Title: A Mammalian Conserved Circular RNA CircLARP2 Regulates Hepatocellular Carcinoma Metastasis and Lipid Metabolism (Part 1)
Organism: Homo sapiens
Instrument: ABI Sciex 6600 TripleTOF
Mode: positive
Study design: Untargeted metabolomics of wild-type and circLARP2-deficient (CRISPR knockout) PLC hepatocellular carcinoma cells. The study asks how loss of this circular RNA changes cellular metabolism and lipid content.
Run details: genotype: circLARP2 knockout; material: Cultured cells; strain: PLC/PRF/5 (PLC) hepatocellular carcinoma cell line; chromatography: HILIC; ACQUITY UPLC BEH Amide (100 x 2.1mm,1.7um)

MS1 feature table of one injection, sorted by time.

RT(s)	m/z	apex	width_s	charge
260	256.979	2.4e3	5	-
260	702.756	2.3e3	6	-
261	602.774	1.2e4	10	1
261	666.755	1.1e4	7	1
261	308.849	9.8e3	11	-
261	764.730	9.6e3	7	1
261	656.830	9.5e3	10	-
261	568.778	7.3e3	6	-
261	610.848	6.9e3	8	-
261	310.844	6.1e3	10	-
261	960.680	5.9e3	4	1
261	862.717	5.5e3	4	-
261	192.905	5.5e3	9	-
261	864.707	4.9e3	5	-
261	606.771	4.9e3	7	-
261	112.896	4.1e3	11	-
261	700.750	4.1e3	5	-
261	570.780	3.8e3	6	-
261	472.802	3.5e3	7	-
261	514.828	3.4e3	6	-
261	1158.635	2.9e3	5	1
261	662.783	2.9e3	5	-
261	798.728	2.9e3	6	-
261	898.702	2.8e3	5	-
261	460.881	2.7e3	3	-
261	514.867	2.4e3	7	-
261	1156.639	2.3e3	6	1
261	372.829	8.4e3	7	-
261	290.880	7.7e3	9	-
261	470.803	6.9e3	8	-
261	512.870	6.5e3	7	-
261	392.902	4.5e3	9	-
261	612.842	3.4e3	7	-
261	584.810	3.1e3	7	-
262	770.963	1.3e4	3	-
262	316.917	9.7e3	10	-
262	672.986	9.2e3	3	-
262	178.872	8.1e3	5	-
262	218.942	7.5e3	10	-
262	737.829	4.0e3	3	-
262	835.805	4.0e3	3	-
262	583.946	3.8e3	3	-
262	211.012	3.5e3	7	-
262	256.982	3.2e3	11	-
262	318.917	3.0e3	8	-
262	677.846	2.4e3	3	-
263	573.011	1.3e4	3	-
263	742.063	1.1e4	3	-
263	387.990	6.5e3	3	-
263	361.952	6.5e3	4	-
263	509.021	5.8e3	3	-
263	379.921	5.5e3	2	-
263	263.978	4.2e3	5	-
263	443.899	3.7e3	4	-
263	335.998	2.9e3	3	-
263	94.928	2.6e3	5	-
263	363.955	2.4e3	3	-
263	433.027	1.4e4	4	1
263	580.096	9.0e3	3	-
263	644.089	8.3e3	3	-
263	494.139	8.0e3	2	-
263	813.141	7.9e3	2	1
263	884.214	7.6e3	2	-
263	459.066	6.1e3	3	-
263	505.045	5.9e3	3	-
263	411.046	5.3e3	3	-
263	717.158	4.6e3	2	-
263	716.165	4.5e3	2	-
263	182.056	4.3e3	6	-
263	532.135	3.7e3	3	-
263	582.091	3.1e3	2	-
263	602.078	2.8e3	3	-
263	442.168	2.5e3	4	-
264	112.052	1.6e4	7	-
264	361.087	9.4e3	5	-
264	450.996	8.9e3	4	1
264	192.038	7.5e3	8	-
264	219.024	7.3e3	9	-
264	699.186	2.9e3	3	-
264	531.139	2.8e3	3	-
265	188.070	7.3e3	17	-
265	299.136	5.7e3	5	1
265	155.563	5.1e3	6	-
265	417.052	2.9e3	5	-
266	235.164	1.2e4	5	-
266	166.084	1.1e4	12	-
266	272.276	4.2e3	5	-
266	117.724	2.5e3	7	-
266	130.087	2.4e3	7	-
266	131.698	2.3e3	7	-
266	389.247	2.3e3	6	-
266	221.186	6.6e3	6	1
266	339.099	3.4e3	9	-
266	506.327	3.0e3	5	-
266	103.053	2.3e3	12	-
267	301.140	1.0e4	9	1
267	393.019	5.0e3	4	-
267	140.067	2.0e4	5	-
267	69.069	1.7e4	7	1
267	247.175	3.4e3	7	-
267	432.234	2.6e3	7	1
268	240.108	1.6e4	6	-
268	223.971	1.1e4	6	1
268	216.040	3.6e3	6	1
268	408.976	2.9e3	3	-
268	203.051	2.6e3	11	-
268	276.046	2.5e3	9	-
270	178.085	4.5e3	6	-
270	234.038	4.0e3	8	-
270	168.064	1.1e4	8	1
270	205.087	6.8e3	8	-
270	481.033	4.2e3	6	1
270	90.054	3.0e3	6	-
270	126.055	2.8e3	9	-
270	276.961	2.5e3	2	-
270	373.175	2.4e3	5	-
271	202.105	1.8e4	7	1
271	197.021	1.6e4	5	1
271	217.465	7.2e3	5	1
271	230.068	5.9e3	9	-
271	335.213	5.1e3	5	1
271	181.046	3.8e3	5	-
271	144.100	3.5e3	6	-
271	219.441	3.0e3	3	-
271	537.118	2.9e3	4	1
271	261.055	1.4e4	11	-
271	280.058	1.1e4	7	-
271	222.096	1.0e4	9	-
271	85.028	7.3e3	4	-
271	435.264	5.7e3	3	1
271	298.026	4.6e3	6	-
271	553.095	3.3e3	4	1
272	397.075	9.8e3	6	1
272	184.095	9.5e3	5	1
272	262.089	5.4e3	9	-
272	286.104	5.4e3	8	-
273	262.051	1.3e4	11	1
273	144.064	7.9e3	9	1
273	354.199	3.2e3	5	-
273	264.081	2.5e3	6	-
273	85.909	2.5e3	28	-
274	254.149	1.6e4	8	-
274	162.074	4.7e3	5	-
274	237.177	2.7e3	8	-
275	568.286	5.0e3	5	1
275	148.042	2.8e3	9	-
275	344.065	3.6e3	3	-
276	359.039	3.1e3	7	-
276	237.182	2.8e3	7	-
276	270.008	2.7e3	9	-
276	255.153	2.5e3	6	-
276	106.047	2.4e3	4	-
276	276.049	2.3e3	7	-
276	149.023	2.3e3	20	-
277	225.968	1.4e4	8	1
277	246.132	8.5e3	5	1
277	209.994	6.9e3	9	1
277	319.098	4.4e3	7	-
277	359.033	4.4e3	5	1
277	375.010	3.0e3	5	-
277	337.054	7.8e3	7	1
277	194.021	6.3e3	6	1
277	136.651	6.3e3	9	-
277	135.026	6.1e3	9	-
277	273.134	4.9e3	6	-
277	87.025	4.6e3	8	-
277	140.001	3.4e3	13	-
277	248.024	3.0e3	9	-
277	184.070	2.3e3	13	-
278	94.065	1.6e4	11	1
278	102.091	1.3e4	11	1
278	232.168	8.9e3	27	-
278	102.055	7.5e3	9	-
278	134.033	7.0e3	9	-
278	221.090	3.3e3	6	-
278	105.056	3.3e3	8	-
278	229.031	2.7e3	4	-
279	188.004	4.3e3	9	-
279	98.974	7.3e3	16	-
280	188.175	4.7e3	14	1
280	84.079	3.0e3	7	-
281	349.074	4.9e3	5	1
281	120.079	4.7e3	3	-
281	92.049	3.0e3	9	-
281	144.101	8.2e3	7	1
281	161.126	6.3e3	3	-
281	349.071	5.0e3	7	1
281	121.105	3.2e3	12	-
282	124.024	3.2e3	15	-
282	478.989	2.3e3	5	-
283	206.038	1.7e4	6	1
283	166.045	8.8e3	5	-
283	383.070	5.6e3	4	-
283	175.119	5.1e3	12	1
283	389.087	4.7e3	4	-
283	117.072	4.7e3	7	-
283	345.113	2.6e3	3	-
283	324.055	2.4e3	7	-
283	282.117	1.9e4	3	1
283	184.057	1.3e4	6	-
283	361.087	9.6e3	4	1
283	405.062	8.2e3	5	-
283	200.027	6.7e3	6	-
283	198.085	3.8e3	3	-
283	399.044	3.7e3	5	1
283	146.163	3.2e3	13	-
283	588.110	2.8e3	4	1
283	282.024	2.6e3	6	-
283	329.012	2.5e3	5	1
284	307.032	7.2e3	6	1
284	324.057	3.9e3	6	-
284	604.087	3.0e3	5	-
285	421.038	1.1e4	5	1
285	620.057	7.2e3	3	-
285	424.992	1.4e4	3	-
285	439.008	1.2e4	3	-
285	536.986	1.0e4	3	-
285	519.013	9.8e3	3	-
285	243.916	5.7e3	3	-
285	407.035	4.2e3	2	-
285	160.900	2.9e3	4	-
285	382.941	2.6e3	4	-
286	208.012	1.2e4	4	-
286	417.964	1.0e4	3	-
286	522.968	9.6e3	3	-
286	730.937	8.4e3	2	-
286	613.919	5.9e3	3	1
286	319.989	4.7e3	3	-
286	373.921	4.0e3	3	-
286	473.873	3.8e3	4	-
286	94.929	3.7e3	5	-
286	156.041	3.7e3	5	-
286	718.920	3.6e3	2	-
286	275.944	3.6e3	4	-
286	571.850	2.7e3	3	-
286	493.949	2.3e3	3	-
287	531.914	1.4e4	4	1
287	323.944	1.3e4	4	-
287	178.872	1.3e4	6	-
287	290.883	1.2e4	11	-
287	421.921	1.2e4	5	1
287	403.964	5.4e3	5	-
287	325.943	3.7e3	5	-
287	633.891	3.5e3	4	1
287	599.917	3.3e3	4	-
287	294.927	2.9e3	5	-
287	362.902	2.9e3	6	-
287	519.896	2.8e3	5	-
287	278.951	2.7e3	7	-
287	767.801	2.7e3	3	-
287	650.785	2.6e3	3	-
287	372.826	1.4e4	11	-
287	392.902	1.1e4	5	-
287	192.906	9.4e3	11	-
287	617.871	7.4e3	5	1
287	374.826	5.1e3	7	-
287	305.992	4.9e3	5	-
287	731.868	4.9e3	3	-
287	308.848	4.5e3	7	-
287	825.845	4.4e3	3	-
287	504.799	3.6e3	9	-
287	697.894	3.2e3	5	-
287	394.900	2.6e3	7	-
287	194.904	2.6e3	8	-
288	666.755	1.7e4	5	1
288	764.735	1.4e4	6	1
288	568.779	1.2e4	9	1
288	862.706	1.0e4	5	1
288	715.850	9.4e3	5	1
288	602.778	6.0e3	6	-
288	486.835	5.5e3	7	-
288	584.811	5.5e3	8	-
288	310.844	4.4e3	5	-
288	1156.635	4.2e3	9	1
288	866.702	3.9e3	7	-
288	964.680	3.7e3	5	-
288	586.807	3.4e3	6	-
288	768.725	3.3e3	7	-
288	827.837	3.1e3	4	-
288	558.855	3.1e3	6	-
288	670.754	3.1e3	10	-
288	264.924	2.9e3	5	-
288	588.857	2.9e3	5	-
288	506.798	2.7e3	5	-
288	662.786	2.6e3	5	-
289	470.801	1.1e4	6	1
289	960.686	9.4e3	5	-
289	962.686	8.6e3	5	-
289	1058.660	6.6e3	5	1
289	604.773	4.9e3	6	-
289	606.775	2.6e3	5	-
289	506.793	2.6e3	7	-
289	924.750	9.9e3	7	1
289	256.980	8.0e3	11	-
289	331.861	6.0e3	7	-
289	1158.642	5.5e3	4	1
289	656.834	4.4e3	5	-
289	112.894	3.6e3	8	-
289	612.807	3.2e3	9	1
289	702.755	3.1e3	5	-
289	730.792	2.4e3	3	-
289	1062.657	2.4e3	9	-
290	1018.728	1.8e4	7	1
290	434.866	1.4e4	8	1
290	221.042	1.1e4	10	-
290	1116.703	8.9e3	7	1
290	234.193	8.3e3	10	-
290	534.839	7.3e3	8	-
290	1022.724	7.0e3	8	1
290	527.200	3.6e3	7	-
291	728.796	1.3e4	8	-
291	826.770	1.1e4	8	1
291	136.524	3.8e3	7	-
291	970.740	3.0e3	4	-
292	455.943	2.0e4	7	-
292	883.815	1.0e4	7	1
292	593.870	8.6e3	5	-
292	825.776	8.4e3	8	-
292	533.845	7.3e3	8	-
292	727.800	7.3e3	7	-
292	296.950	6.7e3	7	-
292	983.775	4.8e3	5	-
292	847.845	4.4e3	6	1
292	531.920	3.6e3	3	-
292	624.875	3.3e3	8	-
292	723.810	3.2e3	7	-
292	488.832	2.8e3	6	-
292	1173.760	2.3e3	7	-
293	689.854	1.9e4	6	-
293	785.829	1.3e4	7	1
293	650.904	1.0e4	6	-
293	395.922	9.0e3	6	-
293	201.931	7.6e3	3	-
293	260.991	6.2e3	7	-
293	1075.786	5.6e3	7	1
293	457.942	4.0e3	5	-
293	552.923	3.8e3	6	-
293	373.974	3.6e3	4	-
293	415.021	3.5e3	5	-
293	261.988	2.6e3	6	-
293	197.993	2.4e3	7	-
293	747.875	1.8e4	6	1
293	879.831	1.4e4	6	1
293	649.897	1.2e4	6	-
293	744.913	8.6e3	7	1
293	357.968	6.3e3	7	-
293	651.897	6.2e3	5	-
293	140.936	5.8e3	9	-
293	981.799	5.7e3	5	1
293	351.031	5.3e3	5	-
293	845.851	5.0e3	4	-
293	1079.769	4.8e3	6	1
293	652.896	4.5e3	5	-
293	708.954	3.6e3	5	-
293	574.998	3.6e3	5	-
293	844.885	3.1e3	4	-
293	647.929	2.9e3	8	-
293	944.828	2.8e3	3	-
293	1175.764	2.6e3	6	-
293	337.890	2.6e3	9	-
294	642.960	1.9e4	5	1
294	544.982	8.7e3	5	1
294	691.817	7.9e3	5	-
294	977.810	7.9e3	7	1
294	397.883	6.5e3	5	-
294	804.934	6.5e3	6	1
294	147.043	5.9e3	9	-
294	608.977	5.7e3	5	1
294	166.950	4.9e3	14	-
294	183.086	4.7e3	6	-
294	456.944	3.8e3	6	-
294	882.829	3.1e3	6	-
294	936.887	2.6e3	5	-
294	672.977	2.3e3	4	-
294	323.949	2.2e3	3	-
295	511.001	1.5e4	5	1
295	646.934	1.3e4	6	-
295	413.025	1.1e4	5	1
295	123.044	1.0e4	8	-
295	706.952	6.5e3	4	-
295	648.929	6.0e3	6	-
295	279.108	5.7e3	4	-
295	548.959	5.5e3	5	-
295	750.872	4.6e3	6	-
295	477.021	4.2e3	5	-
295	797.991	4.0e3	5	-
295	842.885	4.0e3	8	-
295	838.915	3.6e3	6	-
295	707.965	3.6e3	3	-
295	821.787	3.4e3	6	-
295	940.871	3.4e3	5	-
295	576.996	3.0e3	5	-
295	494.898	2.9e3	5	-
295	1179.734	2.8e3	3	-
295	1121.695	2.6e3	3	-
295	257.197	2.4e3	5	-
295	72.081	1.9e4	7	-
295	118.085	1.3e4	8	-
295	356.968	6.3e3	7	-
295	232.167	6.0e3	13	-
